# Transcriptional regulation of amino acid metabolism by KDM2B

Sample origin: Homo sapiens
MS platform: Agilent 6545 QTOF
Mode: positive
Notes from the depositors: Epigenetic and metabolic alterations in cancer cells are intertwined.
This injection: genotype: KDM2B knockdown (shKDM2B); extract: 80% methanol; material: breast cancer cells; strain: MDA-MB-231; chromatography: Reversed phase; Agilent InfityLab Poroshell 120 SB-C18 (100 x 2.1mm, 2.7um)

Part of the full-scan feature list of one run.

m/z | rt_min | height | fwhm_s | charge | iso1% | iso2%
311.2324 | 14.46 | 2.0e5 | 5 | - | - | -
231.1373 | 14.48 | 3.0e5 | 6 | - | - | -
506.2018 | 14.48 | 2.9e5 | 5 | 1 | 31 | -
219.1736 | 14.48 | 1.9e5 | 59 | - | - | -
348.1428 | 14.50 | 3.0e5 | 4 | 1 | 18 | -
331.1165 | 14.51 | 2.9e5 | 5 | - | - | -
233.1527 | 14.52 | 3.0e5 | 7 | - | - | -
250.1795 | 14.52 | 2.7e5 | 4 | - | - | -
304.2476 | 14.52 | 2.1e5 | 23 | - | - | -
255.1946 | 14.52 | 2.0e5 | 32 | - | - | -
437.0309 | 14.53 | 3.2e5 | 5 | 1 | 35 | -
318.2262 | 14.53 | 2.6e5 | 17 | 1 | 20 | -
451.0099 | 14.53 | 1.7e5 | 4 | - | - | -
478.2642 | 14.55 | 5.2e5 | 6 | 1 | 20 | -
353.2218 | 14.55 | 3.6e5 | 7 | 1 | 30 | -
310.1999 | 14.56 | 1.4e6 | 4 | 1 | 19 | -
271.2259 | 14.56 | 4.6e5 | 11 | - | - | -
183.1738 | 14.56 | 2.2e5 | 13 | - | - | -
443.1119 | 14.57 | 2.9e5 | 6 | - | - | -
282.2056 | 14.57 | 2.9e5 | 5 | - | - | -
265.1791 | 14.57 | 2.4e5 | 6 | - | - | -
259.1898 | 14.58 | 2.9e5 | 6 | - | - | -
245.1743 | 14.58 | 2.6e5 | 6 | - | - | -
209.1530 | 14.58 | 1.9e5 | 6 | - | - | -
306.1617 | 14.59 | 3.3e5 | 5 | 1 | 18 | -
286.2365 | 14.60 | 2.7e5 | 8 | - | - | -
261.1796 | 14.60 | 1.7e5 | 3 | - | - | -
319.2948 | 14.62 | 1.2e6 | 6 | 1 | 18 | -
239.2109 | 14.62 | 4.2e5 | 6 | 1 | 18 | -
210.1847 | 14.62 | 2.0e5 | 5 | - | - | -
221.1528 | 14.63 | 1.8e5 | 11 | - | - | -
256.2263 | 14.64 | 3.8e5 | 6 | - | - | -
336.1039 | 14.65 | 5.2e5 | 5 | 1 | 30 | -
309.2049 | 14.65 | 5.2e5 | 5 | - | - | -
442.2787 | 14.65 | 2.3e5 | 4 | - | - | -
326.2318 | 14.65 | 2.3e5 | 4 | - | - | -
169.0854 | 14.65 | 2.2e5 | 10 | - | - | -
319.0780 | 14.65 | 2.0e5 | 4 | - | - | -
151.1115 | 14.65 | 1.9e5 | 105 | - | - | -
233.1890 | 14.66 | 1.4e6 | 4 | 1 | 17 | -
355.1486 | 14.66 | 5.4e5 | 3 | 1 | 19 | -
451.9078 | 14.66 | 3.4e5 | 4 | - | - | -
434.8808 | 14.66 | 2.8e5 | 4 | - | - | -
399.1208 | 14.66 | 2.6e5 | 5 | 1 | 30 | -
185.1644 | 14.66 | 2.1e5 | 3 | - | - | -
372.1755 | 14.66 | 1.7e5 | 3 | - | - | -
430.8877 | 14.67 | 8.1e5 | 4 | - | - | -
432.8838 | 14.67 | 7.9e5 | 4 | - | - | -
447.9143 | 14.67 | 7.6e5 | 4 | - | - | -
449.9101 | 14.67 | 6.0e5 | 4 | - | - | -
445.9159 | 14.67 | 4.3e5 | 4 | - | - | -
428.8904 | 14.67 | 4.0e5 | 3 | - | - | -
257.2103 | 14.69 | 1.4e6 | 5 | - | - | -
236.2215 | 14.69 | 8.3e5 | 4 | - | - | -
219.1950 | 14.69 | 7.6e5 | 5 | 1 | 14 | -
375.3003 | 14.69 | 2.3e5 | 5 | - | - | -
107.0703 | 14.69 | 2.2e5 | 3 | - | - | -
243.1946 | 14.70 | 1.1e6 | 12 | - | - | -
209.1892 | 14.70 | 2.6e5 | 3 | - | - | -
111.0805 | 14.70 | 2.4e5 | 28 | - | - | -
311.2322 | 14.71 | 7.3e5 | 5 | 1 | 19 | -
153.1271 | 14.71 | 3.1e5 | 27 | - | - | -
359.2415 | 14.71 | 2.0e5 | 9 | - | - | -
295.2259 | 14.71 | 1.8e5 | 14 | - | - | -
239.1635 | 14.72 | 6.5e5 | 3 | 1 | 16 | -
185.1530 | 14.73 | 2.2e5 | 6 | - | - | -
256.1901 | 14.73 | 1.9e5 | 3 | - | - | -
271.1318 | 14.74 | 1.5e6 | 5 | 1 | 22 | -
302.2318 | 14.74 | 3.9e5 | 6 | - | - | -
197.1895 | 14.74 | 2.5e5 | 10 | - | - | -
101.0599 | 14.74 | 2.1e5 | 7 | - | - | -
294.2053 | 14.75 | 1.4e6 | 4 | 1 | 20 | -
260.2211 | 14.75 | 6.3e5 | 10 | - | - | -
285.2053 | 14.75 | 5.5e5 | 6 | - | - | -
299.2208 | 14.75 | 4.0e5 | 5 | - | - | -
221.1167 | 14.75 | 3.8e5 | 4 | - | - | -
289.0850 | 14.75 | 3.7e5 | 4 | - | - | -
111.1167 | 14.75 | 3.3e5 | 7 | - | - | -
274.2731 | 14.75 | 3.0e5 | 17 | - | - | -
262.2008 | 14.77 | 1.2e6 | 6 | 1 | 14 | -
310.2001 | 14.77 | 5.5e5 | 5 | - | - | -
211.1689 | 14.78 | 8.4e5 | 8 | 1 | 16 | -
376.2692 | 14.78 | 3.9e5 | 8 | - | - | -
163.1326 | 14.78 | 2.8e5 | 86 | - | - | -
320.2427 | 14.78 | 2.8e5 | 14 | - | - | -
267.1948 | 14.79 | 5.1e5 | 8 | 1 | 18 | -
272.2573 | 14.80 | 2.7e5 | 5 | - | - | -
207.1375 | 14.80 | 1.9e5 | 3 | - | - | -
352.2215 | 14.81 | 8.0e5 | 4 | - | - | -
335.1953 | 14.81 | 7.2e5 | 4 | 1 | 22 | -
205.1575 | 14.81 | 2.2e5 | 4 | - | - | -
287.2208 | 14.82 | 4.7e5 | 6 | - | - | -
276.2162 | 14.82 | 4.2e5 | 5 | - | - | -
181.1583 | 14.82 | 2.3e5 | 58 | - | - | -
273.2054 | 14.82 | 2.1e5 | 6 | - | - | -
483.1429 | 14.84 | 9.5e5 | 5 | 1 | 36 | -
324.2158 | 14.84 | 2.5e5 | 3 | - | - | -
322.2002 | 14.85 | 3.5e5 | 5 | - | - | -
314.2682 | 14.85 | 2.0e5 | 6 | - | - | -
153.0908 | 14.85 | 1.7e5 | 6 | - | - | -
297.2413 | 14.86 | 3.7e5 | 21 | 1 | 24 | -
104.0755 | 14.86 | 2.4e5 | 8 | - | - | -
240.2142 | 14.86 | 1.7e5 | 7 | - | - | -
198.1848 | 14.87 | 2.3e5 | 23 | - | - | -
117.1022 | 14.88 | 3.3e5 | 42 | - | - | -
326.2318 | 14.88 | 1.9e5 | 5 | - | - | -
291.1950 | 14.89 | 3.3e5 | 6 | - | - | -
302.1384 | 14.89 | 2.8e5 | 3 | - | - | -
197.1530 | 14.89 | 2.4e5 | 14 | - | - | -
349.1059 | 14.90 | 1.3e6 | 4 | 1 | 22 | -
354.2838 | 14.90 | 6.3e5 | 5 | 1 | 21 | -
172.1519 | 14.90 | 5.6e5 | 178 | - | - | -
274.2366 | 14.90 | 2.7e5 | 4 | - | - | -
267.2674 | 14.90 | 2.3e5 | 20 | - | - | -
236.0735 | 14.92 | 1.0e6 | 84 | - | - | -
93.0549 | 14.92 | 1.7e5 | 110 | - | - | -
209.1530 | 14.93 | 4.4e5 | 24 | - | - | -
272.2212 | 14.93 | 2.9e5 | 8 | - | - | -
286.2367 | 14.93 | 1.9e5 | 5 | - | - | -
421.1268 | 14.93 | 1.9e5 | 4 | - | - | -
269.2582 | 14.94 | 4.9e5 | 3 | - | - | -
133.0792 | 14.96 | 1.3e6 | 99 | - | - | -
203.1060 | 14.96 | 1.3e6 | 4 | 1 | 14 | -
294.2053 | 14.96 | 1.3e6 | 5 | - | - | -
221.1167 | 14.96 | 1.0e6 | 5 | 1 | 14 | -
293.1738 | 14.96 | 3.9e5 | 6 | - | - | -
322.2372 | 14.96 | 3.2e5 | 3 | 1 | 25 | -
238.1430 | 14.96 | 3.1e5 | 5 | - | - | -
253.1788 | 14.96 | 2.3e5 | 13 | - | - | -
295.2260 | 14.97 | 5.3e5 | 21 | - | - | -
135.0802 | 14.97 | 4.3e5 | 199 | - | - | -
274.2731 | 14.97 | 2.6e5 | 4 | - | - | -
324.3072 | 14.97 | 1.8e5 | 9 | - | - | -
372.1346 | 14.99 | 9.2e5 | 4 | 1 | 24 | -
313.2365 | 14.99 | 6.7e5 | 15 | 1 | 19 | -
517.3298 | 14.99 | 3.5e5 | 4 | 1 | 38 | -
400.1669 | 14.99 | 2.4e5 | 4 | - | - | -
550.4929 | 14.99 | 2.3e5 | 5 | - | - | -
374.1592 | 14.99 | 2.1e5 | 6 | - | - | -
330.2625 | 15.00 | 7.8e5 | 22 | - | - | -
166.9845 | 15.00 | 6.1e5 | 64 | - | - | -
104.1071 | 15.00 | 3.7e5 | 21 | - | - | -
288.1950 | 15.00 | 3.5e5 | 53 | - | - | -
270.2417 | 15.02 | 5.7e5 | 6 | - | - | -
213.1842 | 15.02 | 3.0e5 | 101 | - | - | -
470.2742 | 15.03 | 1.5e6 | 3 | 1 | 29 | -
305.1734 | 15.03 | 1.2e6 | 7 | 1 | 19 | -
404.2640 | 15.03 | 5.3e5 | 5 | 1 | 25 | -
276.2158 | 15.03 | 3.0e5 | 5 | - | - | -
163.1325 | 15.03 | 2.9e5 | 7 | - | - | -
153.0907 | 15.03 | 2.5e5 | 11 | - | - | -
280.1874 | 15.03 | 1.7e5 | 4 | - | - | -
322.2002 | 15.04 | 7.8e5 | 7 | 1 | 21 | -
260.2211 | 15.04 | 5.0e5 | 6 | - | - | -
109.1012 | 15.04 | 3.9e5 | 7 | - | - | -
315.0917 | 15.04 | 2.9e5 | 37 | - | - | -
273.1479 | 15.04 | 2.0e5 | 6 | - | - | -
248.1846 | 15.04 | 1.9e5 | 8 | - | - | -
234.1613 | 15.06 | 1.2e6 | 5 | - | - | -
379.1189 | 15.06 | 9.2e5 | 5 | 1 | 20 | -
301.1768 | 15.06 | 8.0e5 | 5 | 1 | 20 | -
329.1522 | 15.06 | 5.0e5 | 4 | 1 | 23 | -
283.2621 | 15.06 | 4.1e5 | 6 | 1 | 26 | -
336.1038 | 15.06 | 3.9e5 | 6 | 1 | 24 | -
169.0855 | 15.06 | 2.5e5 | 8 | - | - | -
185.1644 | 15.06 | 2.0e5 | 26 | - | - | -
319.0775 | 15.06 | 1.7e5 | 6 | - | - | -
324.2519 | 15.07 | 1.2e6 | 5 | - | - | -
365.1402 | 15.07 | 8.7e5 | 4 | 1 | 23 | -
167.0699 | 15.07 | 8.6e5 | 3 | - | - | -
363.1464 | 15.07 | 2.7e5 | 6 | - | - | -
127.1115 | 15.07 | 2.1e5 | 84 | - | - | -
369.0912 | 15.07 | 1.8e5 | 3 | - | - | -
274.2365 | 15.08 | 3.6e5 | 5 | - | - | -
191.1536 | 15.09 | 4.2e5 | 83 | - | - | -
485.1216 | 15.09 | 2.4e5 | 3 | - | - | -
251.1998 | 15.09 | 1.8e5 | 53 | - | - | -
332.1188 | 15.10 | 1.2e6 | 41 | - | - | -
362.2524 | 15.10 | 5.0e5 | 6 | - | - | -
345.2257 | 15.10 | 3.7e5 | 5 | - | - | -
360.1799 | 15.10 | 2.6e5 | 3 | - | - | -
332.2783 | 15.10 | 2.4e5 | 10 | - | - | -
111.0804 | 15.10 | 2.4e5 | 86 | - | - | -
205.1616 | 15.10 | 2.1e5 | 22 | - | - | -
285.2414 | 15.11 | 2.4e5 | 6 | - | - | -
221.1529 | 15.11 | 1.9e5 | 6 | - | - | -
104.0755 | 15.12 | 2.7e5 | 12 | - | - | -
197.1892 | 15.12 | 2.3e5 | 3 | - | - | -
343.1527 | 15.12 | 2.2e5 | 5 | - | - | -
299.2572 | 15.14 | 1.7e5 | 11 | - | - | -
223.0630 | 15.15 | 9.5e5 | 39 | - | - | -
334.1149 | 15.15 | 2.2e5 | 35 | - | - | -
113.0597 | 15.15 | 2.0e5 | 171 | - | - | -
853.2256 | 15.16 | 6.1e5 | 3 | 1 | 54 | 15
119.0855 | 15.16 | 4.4e5 | 178 | - | - | -
300.2889 | 15.16 | 3.4e5 | 29 | 1 | 30 | -
527.0413 | 15.16 | 3.2e5 | 5 | 1 | 29 | -
449.0987 | 15.16 | 3.1e5 | 4 | - | - | -
286.2365 | 15.16 | 2.3e5 | 8 | - | - | -
325.2478 | 15.16 | 2.3e5 | 6 | - | - | -
324.3071 | 15.16 | 2.2e5 | 3 | - | - | -
177.0066 | 15.16 | 2.0e5 | 128 | - | - | -
137.1321 | 15.17 | 1.7e5 | 12 | - | - | -
274.2004 | 15.18 | 6.6e5 | 6 | - | - | -
281.2468 | 15.18 | 2.5e5 | 35 | - | - | -
262.2009 | 15.19 | 5.9e5 | 5 | - | - | -
183.1010 | 15.19 | 2.0e5 | 35 | - | - | -
153.1381 | 15.19 | 1.7e5 | 4 | - | - | -
225.1840 | 15.21 | 6.9e5 | 8 | - | - | -
185.1531 | 15.21 | 2.0e5 | 12 | - | - | -
214.0889 | 15.22 | 5.5e5 | 202 | - | - | -
311.1843 | 15.22 | 1.8e5 | 34 | - | - | -
318.2990 | 15.23 | 1.1e6 | 6 | 1 | 23 | -
363.1579 | 15.23 | 1.8e5 | 3 | - | - | -
203.1424 | 15.23 | 1.8e5 | 9 | - | - | -
237.1843 | 15.23 | 1.8e5 | 38 | - | - | -
301.1880 | 15.24 | 9.1e5 | 4 | - | - | -
163.1114 | 15.24 | 8.7e5 | 5 | 1 | 10 | -
379.1308 | 15.24 | 8.2e5 | 4 | 1 | 24 | -
352.2952 | 15.24 | 7.1e5 | 4 | - | - | -
267.1950 | 15.24 | 4.8e5 | 6 | - | - | -
302.2318 | 15.24 | 4.3e5 | 4 | - | - | -
366.2746 | 15.24 | 3.3e5 | 3 | - | - | -
197.1894 | 15.24 | 3.0e5 | 8 | - | - | -
673.6034 | 15.24 | 2.3e5 | 4 | - | - | -
331.2664 | 15.24 | 1.9e5 | 17 | - | - | -
285.2049 | 15.25 | 3.3e5 | 7 | - | - | -
333.1179 | 15.25 | 2.6e5 | 33 | - | - | -
153.0907 | 15.25 | 2.0e5 | 16 | - | - | -
317.2674 | 15.25 | 2.0e5 | 14 | - | - | -
191.0849 | 15.26 | 1.5e6 | 5 | - | - | -
221.1168 | 15.26 | 1.2e6 | 5 | 1 | 18 | -
236.0735 | 15.26 | 9.9e5 | 98 | - | - | -
166.9846 | 15.26 | 6.7e5 | 10 | - | - | -
147.0438 | 15.26 | 4.8e5 | 5 | - | - | -
409.1301 | 15.26 | 2.2e5 | 5 | - | - | -
294.2423 | 15.27 | 2.5e5 | 5 | - | - | -
298.0809 | 15.27 | 2.0e5 | 41 | - | - | -
143.1064 | 15.27 | 1.7e5 | 154 | - | - | -
129.0908 | 15.27 | 1.7e5 | 96 | - | - | -
273.2056 | 15.29 | 8.5e5 | 4 | - | - | -
193.1583 | 15.29 | 5.4e5 | 11 | - | - | -
288.1951 | 15.29 | 3.5e5 | 6 | - | - | -
270.2417 | 15.29 | 2.3e5 | 5 | - | - | -
265.2154 | 15.29 | 1.7e5 | 8 | - | - | -
181.0491 | 15.30 | 1.2e6 | 3 | - | - | -
259.1897 | 15.30 | 7.7e5 | 3 | - | - | -
276.2162 | 15.30 | 6.2e5 | 5 | - | - | -
104.1070 | 15.30 | 3.9e5 | 13 | - | - | -
274.2730 | 15.30 | 2.5e5 | 5 | - | - | -
127.0729 | 15.30 | 1.8e5 | 3 | - | - | -
282.2056 | 15.31 | 4.1e5 | 4 | - | - | -
216.1953 | 15.31 | 3.5e5 | 10 | - | - | -
181.1581 | 15.31 | 2.0e5 | 6 | - | - | -
297.0816 | 15.33 | 9.9e5 | 46 | - | - | -
242.2108 | 15.33 | 8.0e5 | 22 | - | - | -
411.1221 | 15.33 | 2.5e5 | 5 | - | - | -
117.1022 | 15.34 | 2.7e5 | 13 | - | - | -
374.3404 | 15.34 | 2.5e5 | 6 | - | - | -
167.1063 | 15.34 | 2.0e5 | 21 | - | - | -
117.0909 | 15.35 | 2.7e5 | 7 | - | - | -
299.0784 | 15.35 | 1.7e5 | 39 | - | - | -
288.2160 | 15.37 | 4.9e5 | 8 | - | - | -
302.2678 | 15.37 | 3.5e5 | 4 | - | - | -
169.0855 | 15.37 | 2.7e5 | 20 | - | - | -
373.3658 | 15.37 | 1.7e5 | 24 | - | - | -
297.2887 | 15.38 | 1.2e6 | 7 | 1 | 15 | -
274.2365 | 15.38 | 1.0e6 | 10 | 1 | 14 | -
446.4367 | 15.38 | 2.8e5 | 30 | - | - | -
101.0599 | 15.38 | 2.7e5 | 41 | - | - | -
388.2107 | 15.38 | 2.3e5 | 5 | - | - | -
458.1801 | 15.39 | 9.0e5 | 4 | 1 | 22 | -
219.0467 | 15.39 | 6.9e5 | 192 | 1 | 14 | -
375.2181 | 15.39 | 3.2e5 | 23 | - | - | -
284.2210 | 15.39 | 2.5e5 | 4 | - | - | -
143.0699 | 15.39 | 2.2e5 | 4 | - | - | -
299.2208 | 15.39 | 1.9e5 | 7 | - | - | -
418.2449 | 15.39 | 1.8e5 | 4 | - | - | -
441.1531 | 15.39 | 1.8e5 | 4 | - | - | -
205.1615 | 15.39 | 1.7e5 | 9 | - | - | -
324.3073 | 15.40 | 3.1e5 | 11 | - | - | -
181.0376 | 15.41 | 7.2e5 | 12 | - | - | -
450.3205 | 15.42 | 3.4e5 | 4 | - | - | -
227.1997 | 15.44 | 4.3e5 | 35 | - | - | -
139.1113 | 15.44 | 2.0e5 | 19 | - | - | -
432.3102 | 15.44 | 1.7e5 | 4 | - | - | -
290.2313 | 15.45 | 5.2e5 | 3 | - | - | -
301.2363 | 15.45 | 3.5e5 | 5 | - | - | -
362.2889 | 15.45 | 2.5e5 | 5 | - | - | -
287.2208 | 15.45 | 2.3e5 | 7 | - | - | -
327.2521 | 15.45 | 2.1e5 | 15 | - | - | -
186.9813 | 15.46 | 4.1e5 | 152 | - | - | -
452.3208 | 15.46 | 3.6e5 | 5 | - | - | -
346.2577 | 15.46 | 2.4e5 | 22 | - | - | -
307.2008 | 15.47 | 1.3e6 | 5 | 1 | 21 | -
221.1528 | 15.47 | 1.0e6 | 4 | 1 | 15 | -
281.2468 | 15.47 | 2.9e5 | 13 | - | - | -
200.2001 | 15.47 | 2.6e5 | 11 | - | - | -
215.1820 | 15.48 | 7.9e5 | 59 | - | - | -
443.1121 | 15.48 | 2.8e5 | 5 | - | - | -
288.2523 | 15.49 | 1.1e6 | 3 | 1 | 14 | -
426.3200 | 15.49 | 4.9e5 | 4 | - | - | -
339.3353 | 15.49 | 2.7e5 | 33 | - | - | -
162.9885 | 15.50 | 1.4e6 | 8 | - | - | -
299.2319 | 15.50 | 4.0e5 | 6 | - | - | -
471.1068 | 15.50 | 2.7e5 | 7 | 1 | 48 | -
272.2939 | 15.50 | 2.2e5 | 4 | - | - | -
297.2889 | 15.53 | 1.5e6 | 6 | 1 | 19 | -
287.2396 | 15.53 | 2.6e5 | 14 | - | - | -
251.1997 | 15.53 | 1.9e5 | 18 | - | - | -
269.2101 | 15.54 | 5.0e5 | 10 | 1 | 17 | -
395.4041 | 15.54 | 3.1e5 | 13 | - | - | -
117.0910 | 15.54 | 2.7e5 | 12 | - | - | -
314.2681 | 15.54 | 1.9e5 | 7 | - | - | -
311.3048 | 15.55 | 7.4e5 | 19 | - | - | -
160.9528 | 15.55 | 1.7e5 | 128 | - | - | -
324.2158 | 15.57 | 1.0e6 | 5 | - | - | -
286.2365 | 15.57 | 8.6e5 | 8 | - | - | -
241.2263 | 15.57 | 6.6e5 | 17 | - | - | -
150.0264 | 15.57 | 3.7e5 | 6 | - | - | -
301.1397 | 15.57 | 1.8e5 | 3 | - | - | -
323.2324 | 15.59 | 1.1e6 | 5 | - | - | -
312.3249 | 15.59 | 7.0e5 | 35 | - | - | -
205.0854 | 15.60 | 1.5e6 | 5 | - | - | -
290.2314 | 15.60 | 9.5e5 | 6 | - | - | -
417.3473 | 15.60 | 2.4e5 | 7 | - | - | -
362.2530 | 15.60 | 2.0e5 | 8 | - | - | -
288.2521 | 15.61 | 9.8e5 | 4 | 1 | 22 | -
211.1798 | 15.61 | 2.7e5 | 7 | - | - | -
386.2323 | 15.61 | 2.1e5 | 4 | - | - | -
112.1121 | 15.62 | 2.2e5 | 59 | - | - | -
267.2674 | 15.63 | 3.0e5 | 38 | - | - | -
139.0750 | 15.63 | 1.9e5 | 5 | - | - | -
391.1526 | 15.63 | 1.8e5 | 5 | - | - | -
407.1256 | 15.64 | 1.4e6 | 4 | 1 | 19 | -
264.1953 | 15.64 | 7.3e5 | 4 | - | - | -
366.2628 | 15.64 | 2.8e5 | 4 | - | - | -
197.1893 | 15.64 | 2.2e5 | 10 | - | - | -
380.2415 | 15.64 | 2.2e5 | 5 | - | - | -
284.2574 | 15.64 | 2.2e5 | 3 | - | - | -
237.0770 | 15.65 | 1.7e5 | 43 | - | - | -
269.2467 | 15.67 | 1.1e6 | 6 | - | - | -
286.2732 | 15.67 | 7.0e5 | 4 | - | - | -
174.1274 | 15.67 | 6.9e5 | 198 | - | - | -
532.4733 | 15.67 | 3.2e5 | 39 | 1 | 37 | -
325.3203 | 15.68 | 8.5e5 | 10 | 1 | 23 | -
507.1431 | 15.68 | 3.8e5 | 6 | 1 | 27 | -
446.4368 | 15.68 | 3.4e5 | 6 | - | - | -
182.0229 | 15.68 | 2.4e5 | 48 | - | - | -
154.9553 | 15.69 | 1.1e6 | 229 | - | - | -
339.3356 | 15.69 | 2.4e5 | 3 | - | - | -
558.4693 | 15.69 | 2.2e5 | 10 | - | - | -
289.2362 | 15.69 | 1.9e5 | 5 | - | - | -
274.2364 | 15.70 | 4.6e5 | 3 | - | - | -
335.2317 | 15.70 | 4.4e5 | 4 | - | - | -
303.2061 | 15.70 | 3.6e5 | 4 | - | - | -
373.3761 | 15.70 | 1.8e5 | 8 | - | - | -
211.1797 | 15.71 | 2.3e5 | 11 | - | - | -
207.1737 | 15.72 | 2.9e5 | 48 | - | - | -
288.2160 | 15.74 | 8.2e5 | 8 | - | - | -
284.2943 | 15.74 | 4.2e5 | 5 | - | - | -
330.2622 | 15.74 | 4.2e5 | 7 | - | - | -
262.9152 | 15.75 | 2.3e5 | 97 | - | - | -
199.1798 | 15.76 | 7.4e5 | 123 | - | - | -
261.1838 | 15.76 | 5.3e5 | 5 | - | - | -
461.0774 | 15.76 | 3.2e5 | 4 | - | - | -
324.3073 | 15.76 | 3.0e5 | 3 | - | - | -
532.4638 | 15.76 | 2.7e5 | 6 | - | - | -
316.3107 | 15.77 | 9.2e5 | 42 | - | - | -
294.9413 | 15.77 | 2.6e5 | 79 | - | - | -
117.0909 | 15.77 | 2.6e5 | 3 | - | - | -
404.3008 | 15.77 | 2.3e5 | 10 | - | - | -
360.2740 | 15.77 | 1.7e5 | 25 | - | - | -
369.2623 | 15.77 | 1.7e5 | 10 | - | - | -
156.9523 | 15.78 | 3.7e5 | 107 | - | - | -
280.2096 | 15.78 | 3.5e5 | 30 | - | - | -
453.3671 | 15.78 | 2.2e5 | 4 | - | - | -
275.1060 | 15.79 | 2.6e5 | 4 | - | - | -
197.1530 | 15.79 | 1.7e5 | 21 | - | - | -
233.1890 | 15.80 | 2.6e5 | 3 | - | - | -
167.1063 | 15.80 | 2.2e5 | 12 | - | - | -
131.9611 | 15.80 | 2.0e5 | 55 | - | - | -
209.1893 | 15.80 | 1.9e5 | 34 | - | - | -
391.1306 | 15.82 | 1.2e6 | 5 | 1 | 26 | -
364.2946 | 15.82 | 1.1e6 | 4 | 1 | 14 | -
236.1999 | 15.82 | 8.4e5 | 4 | - | - | -
308.2323 | 15.82 | 4.3e5 | 3 | - | - | -
378.2739 | 15.82 | 3.7e5 | 5 | - | - | -
118.0861 | 15.82 | 3.1e5 | 11 | - | - | -
322.2481 | 15.82 | 2.8e5 | 5 | - | - | -
83.0859 | 15.82 | 2.5e5 | 75 | - | - | -
350.2789 | 15.82 | 2.1e5 | 4 | - | - | -
183.1010 | 15.82 | 2.0e5 | 60 | - | - | -
369.1346 | 15.83 | 4.7e5 | 4 | 1 | 22 | -
337.1081 | 15.83 | 3.3e5 | 4 | - | - | -
289.1904 | 15.83 | 3.3e5 | 5 | - | - | -
351.1243 | 15.83 | 3.2e5 | 4 | - | - | -
203.1426 | 15.83 | 2.6e5 | 6 | - | - | -
248.2000 | 15.83 | 2.3e5 | 4 | - | - | -
189.1257 | 15.83 | 1.9e5 | 5 | - | - | -
